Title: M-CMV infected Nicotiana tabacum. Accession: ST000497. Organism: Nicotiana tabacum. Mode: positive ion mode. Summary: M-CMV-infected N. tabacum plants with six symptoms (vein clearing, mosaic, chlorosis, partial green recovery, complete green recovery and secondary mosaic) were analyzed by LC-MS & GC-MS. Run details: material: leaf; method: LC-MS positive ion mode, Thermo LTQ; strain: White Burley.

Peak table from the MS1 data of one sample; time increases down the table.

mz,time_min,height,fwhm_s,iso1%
355.4,3.27,1.0e4,4,-
452.2,3.27,9.9e3,4,-
481.4,3.27,1.9e4,2,-
194.1,3.27,1.9e4,31,-
352.2,3.27,1.0e4,3,-
462.0,3.27,9.7e3,4,-
462.6,3.28,1.5e4,5,-
541.1,3.28,1.3e4,4,44
393.3,3.28,9.6e3,4,-
316.2,3.28,9.5e3,2,-
545.5,3.28,9.3e3,2,-
240.1,3.29,5.2e4,2,-
268.1,3.29,3.2e4,3,-
226.2,3.29,2.2e4,5,-
418.2,3.29,1.1e4,6,-
458.8,3.29,2.6e4,2,-
438.2,3.29,2.2e4,2,-
462.4,3.29,2.0e4,3,-
519.0,3.29,1.7e4,4,-
404.2,3.29,1.7e4,2,-
520.0,3.29,1.7e4,4,-
463.4,3.29,1.6e4,2,-
158.2,3.29,1.3e4,20,-
524.3,3.29,1.1e4,2,-
341.3,3.29,1.0e4,2,-
409.3,3.29,9.4e3,4,-
461.6,3.29,9.4e3,5,-
644.2,3.30,1.9e4,2,34
250.2,3.30,1.3e4,2,-
649.4,3.30,1.2e4,2,-
421.3,3.30,1.0e4,3,-
353.1,3.30,1.0e4,2,-
225.1,3.31,5.1e4,2,-
256.3,3.31,1.9e4,8,-
247.2,3.31,1.7e4,2,-
374.2,3.32,4.1e4,2,25
224.2,3.32,2.0e4,17,-
379.3,3.32,1.2e4,3,-
222.2,3.32,1.1e4,5,-
294.4,3.32,1.0e4,3,-
406.1,3.33,1.6e4,2,-
337.3,3.33,1.2e4,4,-
155.1,3.33,1.0e4,36,-
338.0,3.34,3.4e4,2,30
85.0,3.34,2.2e4,36,-
174.1,3.34,1.9e4,15,-
295.3,3.34,1.8e4,4,-
365.3,3.34,1.0e4,3,-
555.3,3.34,9.8e3,1,-
362.3,3.34,9.5e3,3,-
688.4,3.34,4.9e4,3,42
390.5,3.34,1.1e4,3,-
364.3,3.34,1.0e4,3,-
710.6,3.34,9.3e3,3,-
429.5,3.35,1.4e4,3,-
324.2,3.35,1.1e4,7,-
726.5,3.35,1.1e4,3,-
401.3,3.35,9.1e3,4,-
129.1,3.36,1.9e4,22,-
282.2,3.36,1.1e4,4,-
315.2,3.36,1.0e4,3,-
642.2,3.36,9.7e3,4,36
302.2,3.37,3.3e4,4,-
307.3,3.37,2.2e4,4,-
86.3,3.37,1.5e4,5,-
215.2,3.37,1.5e4,8,-
685.6,3.37,1.3e4,5,67
308.4,3.37,9.6e3,6,-
265.4,3.37,9.2e3,2,-
435.5,3.37,9.4e3,5,-
564.5,3.38,3.5e4,2,32
268.2,3.38,2.0e4,3,-
262.2,3.38,1.3e4,3,-
269.3,3.38,1.1e4,8,-
343.3,3.39,2.5e4,2,-
229.2,3.39,1.6e4,3,-
230.2,3.39,1.0e4,8,-
411.3,3.39,1.0e4,2,-
412.3,3.39,1.0e4,3,-
445.2,3.39,9.9e3,5,-
272.2,3.40,4.3e4,4,31
119.0,3.40,1.3e4,22,-
258.2,3.40,1.2e4,10,-
431.5,3.40,1.1e4,3,-
426.5,3.40,1.0e4,3,-
458.5,3.40,9.1e3,3,-
357.2,3.40,2.3e4,2,20
857.1,3.40,1.9e4,1,67
536.1,3.40,1.7e4,4,-
908.7,3.40,1.7e4,2,52
454.7,3.40,1.4e4,1,-
519.2,3.40,1.4e4,4,-
455.5,3.40,1.4e4,3,-
329.3,3.40,1.3e4,2,-
219.1,3.40,1.3e4,6,-
458.1,3.40,9.3e3,4,-
534.7,3.40,9.1e3,3,-
538.2,3.41,2.2e4,3,38
552.2,3.41,1.5e4,2,51
381.3,3.41,1.1e4,2,-
